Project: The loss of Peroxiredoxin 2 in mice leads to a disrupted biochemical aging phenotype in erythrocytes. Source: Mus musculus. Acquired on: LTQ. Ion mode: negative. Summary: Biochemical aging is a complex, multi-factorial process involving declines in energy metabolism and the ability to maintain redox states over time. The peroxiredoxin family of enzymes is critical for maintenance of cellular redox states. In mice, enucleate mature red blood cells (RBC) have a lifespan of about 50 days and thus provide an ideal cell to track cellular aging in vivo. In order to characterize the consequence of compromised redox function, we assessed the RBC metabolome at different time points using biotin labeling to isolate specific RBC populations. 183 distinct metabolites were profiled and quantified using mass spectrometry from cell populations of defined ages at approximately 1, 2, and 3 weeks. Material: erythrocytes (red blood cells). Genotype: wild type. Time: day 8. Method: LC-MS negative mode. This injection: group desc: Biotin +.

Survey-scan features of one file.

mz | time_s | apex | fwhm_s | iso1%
463.8 | 360 | 7.2e3 | 8 | -
793.7 | 360 | 6.8e3 | 6 | -
817.4 | 360 | 6.2e3 | 7 | -
235.2 | 360 | 5.5e3 | 22 | -
388.5 | 360 | 5.4e3 | 4 | -
879.1 | 360 | 5.2e3 | 4 | 69
931.3 | 360 | 3.5e3 | 6 | -
440.4 | 360 | 2.7e3 | 2 | -
857.4 | 361 | 1.4e4 | 6 | -
903.7 | 361 | 1.1e4 | 6 | -
540.3 | 361 | 9.1e3 | 3 | -
854.2 | 361 | 8.9e3 | 4 | 49
796.5 | 361 | 5.1e3 | 10 | -
565.5 | 361 | 4.7e3 | 4 | -
733.6 | 361 | 4.4e3 | 3 | 53
531.3 | 361 | 3.7e3 | 4 | -
692.6 | 361 | 9.2e3 | 6 | -
356.7 | 361 | 9.2e3 | 7 | -
354.4 | 361 | 9.0e3 | 6 | -
667.5 | 361 | 7.4e3 | 2 | -
689.6 | 361 | 5.5e3 | 4 | -
426.5 | 361 | 5.3e3 | 7 | -
430.8 | 361 | 5.0e3 | 3 | -
890.2 | 361 | 4.5e3 | 5 | -
710.3 | 361 | 4.1e3 | 3 | -
512.4 | 361 | 3.6e3 | 7 | -
751.6 | 361 | 3.1e3 | 7 | -
399.1 | 362 | 1.3e4 | 6 | -
871.9 | 362 | 1.3e4 | 3 | -
395.6 | 362 | 9.0e3 | 5 | -
853.8 | 362 | 8.5e3 | 3 | 51
237.2 | 362 | 6.8e3 | 2 | -
633.9 | 362 | 6.2e3 | 4 | -
653.6 | 362 | 4.7e3 | 10 | -
429.1 | 362 | 4.6e3 | 7 | -
496.5 | 362 | 4.4e3 | 3 | -
474.3 | 362 | 4.2e3 | 4 | -
416.2 | 362 | 4.0e3 | 7 | -
328.2 | 362 | 1.0e4 | 2 | -
225.1 | 362 | 9.0e3 | 2 | -
395.2 | 362 | 8.5e3 | 3 | -
595.4 | 362 | 7.9e3 | 5 | -
693.9 | 362 | 7.7e3 | 3 | -
639.4 | 362 | 7.0e3 | 15 | -
913.6 | 362 | 6.1e3 | 8 | 82
908.2 | 362 | 5.4e3 | 4 | -
672.4 | 362 | 5.1e3 | 5 | -
324.4 | 362 | 4.5e3 | 14 | -
902.4 | 362 | 4.4e3 | 4 | -
424.4 | 362 | 3.3e3 | 2 | -
534.5 | 362 | 2.9e3 | 4 | -
130.2 | 362 | 7.4e3 | 4 | -
824.5 | 362 | 6.7e3 | 4 | -
441.3 | 362 | 6.0e3 | 6 | -
889.5 | 362 | 5.3e3 | 2 | -
654.0 | 362 | 5.1e3 | 10 | -
292.4 | 362 | 4.6e3 | 4 | -
680.0 | 362 | 4.4e3 | 4 | -
466.6 | 362 | 3.7e3 | 3 | -
278.3 | 363 | 1.5e4 | 6 | -
654.7 | 363 | 5.6e3 | 6 | -
507.8 | 363 | 4.9e3 | 9 | -
672.8 | 363 | 4.5e3 | 2 | -
321.5 | 363 | 4.1e3 | 2 | -
261.3 | 363 | 1.0e4 | 3 | -
840.3 | 363 | 8.7e3 | 4 | -
778.2 | 363 | 7.3e3 | 3 | -
688.9 | 363 | 7.2e3 | 8 | -
818.6 | 363 | 6.9e3 | 3 | -
191.2 | 363 | 6.8e3 | 5 | -
443.4 | 363 | 5.9e3 | 4 | -
903.1 | 363 | 5.2e3 | 3 | -
776.0 | 363 | 5.1e3 | 3 | -
216.3 | 363 | 5.1e3 | 13 | -
619.7 | 363 | 4.9e3 | 2 | -
263.3 | 363 | 4.6e3 | 7 | -
684.3 | 363 | 4.2e3 | 2 | -
669.6 | 363 | 4.2e3 | 4 | -
174.1 | 364 | 8.3e3 | 10 | -
452.4 | 364 | 7.3e3 | 3 | -
803.7 | 364 | 6.9e3 | 6 | -
715.6 | 364 | 6.4e3 | 7 | -
537.4 | 364 | 6.0e3 | 11 | -
714.6 | 364 | 5.9e3 | 7 | -
681.2 | 364 | 4.7e3 | 5 | -
240.3 | 364 | 4.4e3 | 5 | -
508.9 | 364 | 3.8e3 | 4 | -
901.6 | 364 | 3.1e3 | 4 | -
845.5 | 364 | 1.4e4 | 2 | -
884.1 | 364 | 1.2e4 | 6 | -
691.8 | 364 | 9.6e3 | 5 | -
841.3 | 364 | 7.5e3 | 8 | -
286.5 | 364 | 6.6e3 | 12 | -
355.2 | 364 | 6.3e3 | 7 | -
775.3 | 364 | 6.1e3 | 5 | -
931.9 | 364 | 5.9e3 | 2 | -
358.4 | 364 | 5.6e3 | 3 | -
194.2 | 364 | 5.4e3 | 27 | -
580.4 | 364 | 4.1e3 | 3 | -
607.6 | 364 | 3.8e3 | 10 | -
335.4 | 364 | 3.8e3 | 3 | -
583.1 | 364 | 3.6e3 | 5 | -
438.3 | 364 | 3.4e3 | 4 | -
437.5 | 364 | 3.1e3 | 3 | -
308.3 | 364 | 2.8e3 | 2 | -
401.1 | 364 | 8.6e3 | 7 | -
392.2 | 364 | 7.6e3 | 7 | -
414.1 | 364 | 6.6e3 | 3 | -
592.6 | 364 | 5.9e3 | 10 | -
878.4 | 364 | 5.9e3 | 4 | -
523.6 | 364 | 5.4e3 | 4 | -
688.0 | 364 | 5.3e3 | 8 | -
674.9 | 364 | 4.7e3 | 6 | -
867.0 | 364 | 4.3e3 | 5 | -
869.2 | 364 | 3.7e3 | 7 | -
620.0 | 365 | 1.3e4 | 3 | -
352.5 | 365 | 1.0e4 | 7 | -
595.9 | 365 | 9.2e3 | 2 | -
564.7 | 365 | 7.5e3 | 7 | -
658.5 | 365 | 5.8e3 | 5 | -
532.4 | 365 | 3.0e3 | 6 | -
555.3 | 365 | 3.0e3 | 6 | -
635.7 | 365 | 1.3e4 | 3 | -
638.6 | 365 | 1.0e4 | 19 | 59
788.9 | 365 | 9.6e3 | 4 | -
132.2 | 365 | 9.1e3 | 9 | -
505.3 | 365 | 8.8e3 | 2 | -
903.8 | 365 | 8.6e3 | 8 | -
692.9 | 365 | 7.2e3 | 5 | -
732.6 | 365 | 6.7e3 | 4 | -
385.3 | 365 | 6.6e3 | 3 | -
704.9 | 365 | 6.0e3 | 4 | -
321.5 | 365 | 5.0e3 | 4 | -
818.0 | 365 | 4.8e3 | 3 | -
807.4 | 365 | 4.6e3 | 5 | -
431.3 | 365 | 4.4e3 | 4 | -
628.6 | 365 | 3.5e3 | 3 | -
547.4 | 365 | 3.0e3 | 5 | -
698.6 | 365 | 2.8e3 | 3 | -
919.3 | 365 | 2.4e3 | 2 | -
329.0 | 366 | 1.3e4 | 3 | -
353.3 | 366 | 1.0e4 | 6 | -
381.4 | 366 | 9.9e3 | 5 | 40
680.7 | 366 | 9.6e3 | 5 | -
663.7 | 366 | 9.2e3 | 9 | -
829.4 | 366 | 8.8e3 | 2 | -
399.7 | 366 | 7.9e3 | 5 | -
372.0 | 366 | 7.5e3 | 4 | -
853.8 | 366 | 7.4e3 | 3 | -
839.8 | 366 | 6.7e3 | 3 | -
879.7 | 366 | 6.5e3 | 5 | -
890.0 | 366 | 5.7e3 | 5 | -
274.2 | 366 | 4.9e3 | 2 | -
682.6 | 366 | 3.5e3 | 5 | -
354.4 | 366 | 9.7e3 | 4 | -
632.6 | 366 | 8.9e3 | 2 | -
731.6 | 366 | 8.6e3 | 17 | -
268.3 | 366 | 7.2e3 | 10 | -
622.6 | 366 | 6.6e3 | 8 | -
338.5 | 366 | 6.3e3 | 5 | -
849.0 | 366 | 5.5e3 | 4 | -
221.2 | 366 | 5.3e3 | 4 | -
204.2 | 366 | 4.8e3 | 6 | -
641.2 | 366 | 4.0e3 | 4 | -
616.4 | 366 | 3.3e3 | 4 | -
288.3 | 366 | 2.5e3 | 4 | -
902.1 | 367 | 9.0e3 | 3 | -
339.4 | 367 | 8.7e3 | 6 | -
672.9 | 367 | 7.9e3 | 6 | 58
326.5 | 367 | 7.0e3 | 6 | -
776.6 | 367 | 6.0e3 | 12 | -
424.4 | 367 | 5.1e3 | 5 | -
428.6 | 367 | 5.0e3 | 3 | -
379.3 | 367 | 5.0e3 | 5 | -
604.7 | 367 | 4.6e3 | 7 | -
826.3 | 367 | 3.9e3 | 4 | -
454.3 | 367 | 3.0e3 | 5 | -
927.2 | 367 | 2.7e3 | 4 | -
386.4 | 367 | 2.6e3 | 3 | -
830.4 | 367 | 1.5e4 | 9 | -
327.3 | 367 | 1.3e4 | 4 | -
836.9 | 367 | 1.2e4 | 4 | -
722.6 | 367 | 1.1e4 | 5 | -
707.6 | 367 | 1.1e4 | 2 | -
709.1 | 367 | 1.0e4 | 7 | -
155.1 | 367 | 1.0e4 | 14 | -
822.3 | 367 | 9.5e3 | 7 | -
666.6 | 367 | 8.8e3 | 3 | -
411.4 | 367 | 7.2e3 | 9 | -
904.8 | 367 | 4.9e3 | 5 | -
430.3 | 367 | 4.6e3 | 6 | -
273.2 | 367 | 4.3e3 | 5 | -
918.0 | 367 | 3.3e3 | 5 | -
206.2 | 367 | 8.7e3 | 3 | -
564.6 | 367 | 7.8e3 | 8 | -
258.3 | 367 | 6.0e3 | 6 | -
855.3 | 367 | 5.0e3 | 6 | -
370.6 | 367 | 4.9e3 | 2 | -
815.7 | 367 | 4.2e3 | 5 | -
850.5 | 367 | 3.7e3 | 7 | -
685.1 | 367 | 2.9e3 | 5 | -
818.5 | 368 | 1.1e4 | 3 | -
720.9 | 368 | 1.1e4 | 3 | -
666.0 | 368 | 7.6e3 | 8 | -
423.2 | 368 | 7.3e3 | 4 | -
692.2 | 368 | 6.4e3 | 7 | -
651.7 | 368 | 6.0e3 | 16 | -
118.2 | 368 | 5.6e3 | 2 | -
913.8 | 368 | 5.3e3 | 3 | -
610.6 | 368 | 5.3e3 | 8 | -
778.5 | 368 | 4.7e3 | 4 | -
710.5 | 368 | 4.5e3 | 5 | -
608.6 | 368 | 4.2e3 | 5 | -
631.7 | 368 | 3.4e3 | 4 | -
308.3 | 368 | 3.1e3 | 3 | -
293.3 | 368 | 1.2e4 | 5 | -
857.4 | 368 | 9.9e3 | 7 | -
360.4 | 368 | 8.1e3 | 5 | -
393.1 | 368 | 7.8e3 | 8 | -
373.7 | 368 | 7.7e3 | 6 | -
264.3 | 368 | 7.3e3 | 16 | -
671.8 | 368 | 5.2e3 | 3 | -
432.7 | 368 | 4.0e3 | 3 | -
932.7 | 368 | 4.0e3 | 5 | -
700.7 | 368 | 2.9e3 | 5 | -
506.4 | 369 | 1.3e4 | 12 | 45
407.6 | 369 | 1.1e4 | 5 | -
461.4 | 369 | 9.8e3 | 7 | -
399.2 | 369 | 9.4e3 | 2 | -
298.4 | 369 | 8.7e3 | 4 | -
817.4 | 369 | 7.9e3 | 4 | -
842.0 | 369 | 7.2e3 | 3 | 71
595.2 | 369 | 6.9e3 | 5 | -
679.5 | 369 | 6.8e3 | 5 | -
223.2 | 369 | 6.1e3 | 6 | -
704.6 | 369 | 5.3e3 | 4 | -
495.0 | 369 | 4.6e3 | 3 | -
810.3 | 369 | 4.6e3 | 3 | -
626.0 | 369 | 3.3e3 | 5 | -
289.2 | 369 | 3.2e3 | 3 | -
387.6 | 369 | 2.9e3 | 5 | -
263.3 | 369 | 2.7e3 | 7 | -
240.1 | 369 | 2.4e3 | 2 | -
102.2 | 369 | 1.5e4 | 53 | -
373.4 | 369 | 1.4e4 | 10 | -
242.2 | 369 | 1.2e4 | 2 | -
877.8 | 369 | 1.1e4 | 5 | -
856.4 | 369 | 8.2e3 | 6 | -
822.0 | 369 | 8.1e3 | 4 | -
374.6 | 369 | 6.7e3 | 7 | -
380.2 | 369 | 5.5e3 | 5 | -
452.9 | 369 | 4.3e3 | 4 | -
687.1 | 369 | 3.7e3 | 4 | -
667.9 | 369 | 6.7e3 | 5 | -
427.3 | 369 | 4.9e3 | 9 | -
304.4 | 369 | 4.7e3 | 7 | -
468.6 | 369 | 4.6e3 | 4 | -
323.2 | 369 | 4.5e3 | 5 | -
917.5 | 369 | 4.3e3 | 2 | -
378.3 | 369 | 4.1e3 | 9 | -
433.5 | 369 | 3.2e3 | 7 | -
148.1 | 370 | 1.4e4 | 20 | -
408.4 | 370 | 6.0e3 | 7 | -
689.6 | 370 | 5.7e3 | 8 | -
340.4 | 370 | 5.6e3 | 7 | -
624.5 | 370 | 5.4e3 | 3 | -
850.2 | 370 | 5.4e3 | 3 | -
341.3 | 370 | 4.9e3 | 10 | -
710.2 | 370 | 4.8e3 | 8 | -
391.2 | 370 | 4.4e3 | 10 | -
919.3 | 370 | 4.2e3 | 9 | -
236.2 | 370 | 3.7e3 | 11 | -
396.3 | 370 | 3.4e3 | 3 | -
422.5 | 370 | 3.1e3 | 10 | -
275.1 | 370 | 2.8e3 | 2 | -
314.3 | 370 | 6.5e3 | 9 | -
652.7 | 370 | 5.8e3 | 4 | -
793.5 | 370 | 5.7e3 | 7 | -
439.5 | 370 | 5.4e3 | 11 | -
522.9 | 370 | 5.3e3 | 3 | -
673.3 | 370 | 5.0e3 | 5 | -
864.1 | 370 | 4.6e3 | 9 | -
801.7 | 370 | 4.5e3 | 6 | -
627.4 | 370 | 4.3e3 | 4 | -
394.2 | 370 | 3.6e3 | 4 | -
376.3 | 370 | 3.6e3 | 7 | -
696.5 | 370 | 3.5e3 | 4 | -
335.4 | 370 | 3.0e3 | 2 | -
398.8 | 371 | 9.6e3 | 7 | -
773.6 | 371 | 8.5e3 | 5 | -
400.4 | 371 | 8.4e3 | 4 | -
866.2 | 371 | 8.2e3 | 6 | -
883.4 | 371 | 7.8e3 | 6 | -
723.4 | 371 | 7.5e3 | 9 | -
226.2 | 371 | 6.1e3 | 11 | -
798.0 | 371 | 5.2e3 | 3 | -
619.9 | 371 | 5.2e3 | 3 | -
156.2 | 371 | 4.6e3 | 18 | -
140.3 | 371 | 4.5e3 | 7 | -
931.2 | 371 | 4.3e3 | 3 | -
609.5 | 371 | 4.0e3 | 6 | -
292.3 | 371 | 3.0e3 | 7 | -
839.1 | 371 | 2.7e3 | 5 | -
538.4 | 371 | 2.5e3 | 6 | -
858.3 | 371 | 1.3e4 | 5 | -
690.8 | 371 | 1.2e4 | 2 | -
280.4 | 371 | 1.2e4 | 10 | -
668.5 | 371 | 6.9e3 | 18 | -
375.3 | 371 | 6.7e3 | 13 | -
413.3 | 371 | 5.9e3 | 4 | -
749.2 | 371 | 5.6e3 | 4 | 75
811.6 | 371 | 5.5e3 | 5 | -
672.4 | 371 | 5.5e3 | 8 | -
294.3 | 371 | 5.2e3 | 10 | -
674.6 | 371 | 4.6e3 | 6 | -
711.5 | 371 | 2.7e3 | 3 | -
787.4 | 371 | 2.3e3 | 6 | -
871.3 | 371 | 1.5e4 | 8 | -
352.9 | 371 | 1.3e4 | 2 | -
663.9 | 371 | 9.2e3 | 5 | -
338.6 | 371 | 9.2e3 | 6 | -
374.3 | 371 | 7.6e3 | 3 | -
693.5 | 371 | 7.0e3 | 3 | -
735.1 | 371 | 6.9e3 | 4 | -
732.5 | 371 | 6.9e3 | 7 | -
666.4 | 371 | 6.2e3 | 2 | -
840.2 | 371 | 5.7e3 | 3 | 77
681.7 | 371 | 5.6e3 | 10 | -
692.4 | 371 | 4.6e3 | 4 | -
705.9 | 371 | 4.5e3 | 4 | -
321.5 | 371 | 4.4e3 | 8 | -
808.5 | 371 | 4.2e3 | 1 | -
429.3 | 371 | 3.7e3 | 6 | -
342.3 | 371 | 3.6e3 | 15 | -
455.4 | 371 | 3.4e3 | 7 | -
767.5 | 371 | 3.2e3 | 4 | -
670.4 | 371 | 2.8e3 | 5 | -
683.8 | 371 | 2.3e3 | 3 | -
119.1 | 372 | 1.5e4 | 46 | -
117.1 | 372 | 1.0e4 | 37 | -
419.4 | 372 | 9.3e3 | 5 | -
889.2 | 372 | 9.0e3 | 7 | -
664.8 | 372 | 8.4e3 | 6 | -
302.6 | 372 | 6.4e3 | 3 | -
431.3 | 372 | 5.4e3 | 3 | -
878.7 | 372 | 4.9e3 | 8 | -
675.7 | 372 | 4.4e3 | 11 | -
202.2 | 372 | 3.8e3 | 12 | -
625.4 | 372 | 3.8e3 | 8 | -
696.0 | 372 | 3.7e3 | 3 | -
593.7 | 372 | 3.2e3 | 4 | -
355.7 | 372 | 3.0e3 | 5 | -
136.1 | 372 | 1.2e4 | 22 | -
371.5 | 372 | 6.0e3 | 7 | -
595.1 | 372 | 5.1e3 | 1 | -
453.5 | 372 | 5.1e3 | 2 | -
480.4 | 372 | 4.8e3 | 3 | -
408.3 | 372 | 4.7e3 | 3 | -
690.2 | 372 | 4.7e3 | 3 | -
426.6 | 372 | 4.5e3 | 6 | -
393.4 | 372 | 4.4e3 | 6 | -
358.1 | 372 | 4.1e3 | 8 | -
386.7 | 372 | 3.9e3 | 6 | -
655.7 | 372 | 3.4e3 | 5 | -
908.2 | 372 | 3.3e3 | 4 | -
867.1 | 372 | 3.1e3 | 3 | -
763.6 | 373 | 1.6e4 | 7 | -
212.2 | 373 | 1.3e4 | 27 | -
869.5 | 373 | 1.0e4 | 3 | -
721.7 | 373 | 7.5e3 | 2 | -
521.2 | 373 | 5.7e3 | 4 | -
806.5 | 373 | 4.2e3 | 5 | -
322.5 | 373 | 3.6e3 | 8 | -
830.3 | 373 | 1.3e4 | 7 | -
415.3 | 373 | 1.1e4 | 6 | -
363.5 | 373 | 6.9e3 | 2 | -
352.3 | 373 | 6.7e3 | 5 | -
816.3 | 373 | 5.1e3 | 5 | -
817.8 | 373 | 5.0e3 | 2 | -
888.8 | 373 | 4.6e3 | 4 | -
824.5 | 373 | 4.0e3 | 4 | -
383.3 | 373 | 2.4e3 | 4 | -
326.8 | 374 | 1.0e4 | 10 | -
160.2 | 374 | 6.3e3 | 13 | -
819.1 | 374 | 5.4e3 | 3 | -
639.4 | 374 | 5.2e3 | 9 | -
870.2 | 374 | 1.4e4 | 4 | -
885.3 | 374 | 1.3e4 | 5 | -
858.9 | 374 | 1.1e4 | 3 | -
766.5 | 374 | 1.1e4 | 7 | -
894.3 | 374 | 6.2e3 | 6 | 63
929.9 | 374 | 5.9e3 | 3 | -
368.5 | 374 | 4.7e3 | 8 | -
750.4 | 374 | 3.4e3 | 2 | -
373.5 | 374 | 8.7e3 | 3 | -
930.5 | 374 | 4.7e3 | 4 | -
463.5 | 374 | 4.3e3 | 5 | -
397.4 | 374 | 4.2e3 | 3 | -
777.0 | 374 | 3.1e3 | 5 | -
829.5 | 374 | 2.5e3 | 3 | -
